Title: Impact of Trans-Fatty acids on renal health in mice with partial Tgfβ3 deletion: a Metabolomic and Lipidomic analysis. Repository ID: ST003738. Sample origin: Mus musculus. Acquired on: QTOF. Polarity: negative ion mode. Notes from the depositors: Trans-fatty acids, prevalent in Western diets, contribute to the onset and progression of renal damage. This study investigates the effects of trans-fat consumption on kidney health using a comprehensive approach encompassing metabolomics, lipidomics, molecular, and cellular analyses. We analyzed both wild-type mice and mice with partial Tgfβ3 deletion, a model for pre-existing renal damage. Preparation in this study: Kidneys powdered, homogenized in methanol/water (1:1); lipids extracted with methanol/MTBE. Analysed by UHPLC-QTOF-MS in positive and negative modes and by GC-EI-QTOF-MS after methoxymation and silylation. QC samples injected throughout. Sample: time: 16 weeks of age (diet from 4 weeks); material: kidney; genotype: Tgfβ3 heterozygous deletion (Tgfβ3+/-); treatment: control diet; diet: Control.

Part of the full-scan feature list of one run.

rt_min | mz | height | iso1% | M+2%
33.91 | 179.911 | 1.6e3 | - | -
33.91 | 258.935 | 1.4e3 | - | -
33.91 | 271.903 | 1.1e3 | - | -
33.93 | 90.998 | 2.3e3 | - | -
33.93 | 150.980 | 1.7e3 | - | -
33.93 | 353.859 | 1.0e3 | - | -
33.93 | 112.932 | 9.5e2 | - | -
33.94 | 262.860 | 3.1e3 | - | -
33.94 | 57.951 | 1.5e3 | - | -
33.94 | 238.951 | 1.1e3 | - | -
33.94 | 292.891 | 1.0e3 | - | -
33.96 | 178.957 | 2.7e3 | - | -
33.96 | 126.979 | 2.3e3 | - | -
33.96 | 297.903 | 2.1e3 | - | -
33.98 | 152.959 | 2.1e3 | - | -
33.98 | 291.885 | 1.2e3 | - | -
33.98 | 227.914 | 1.2e3 | - | -
33.98 | 237.977 | 1.0e3 | - | -
33.98 | 237.954 | 1.0e3 | - | -
33.99 | 118.943 | 1.5e3 | - | -
33.99 | 216.949 | 1.4e3 | - | -
33.99 | 336.878 | 1.0e3 | - | -
34.01 | 153.911 | 1.3e3 | - | -
34.04 | 384.954 | 1.4e3 | - | -
34.04 | 310.985 | 1.4e3 | - | -
34.04 | 177.975 | 1.0e3 | - | -
34.06 | 137.987 | 1.4e3 | - | -
34.08 | 311.963 | 1.8e3 | - | -
34.08 | 146.883 | 1.0e3 | - | -
34.08 | 102.933 | 9.8e2 | - | -
34.11 | 290.969 | 1.2e3 | - | -
34.11 | 226.922 | 1.0e3 | - | -
34.13 | 236.913 | 1.3e3 | - | -
34.13 | 140.958 | 9.5e2 | - | -
34.14 | 281.967 | 2.5e3 | 23 | -
34.14 | 176.953 | 1.2e3 | - | -
34.14 | 263.866 | 1.2e3 | - | -
34.14 | 275.017 | 1.0e3 | - | -
34.16 | 150.914 | 1.1e3 | - | -
34.16 | 124.946 | 1.0e3 | - | -
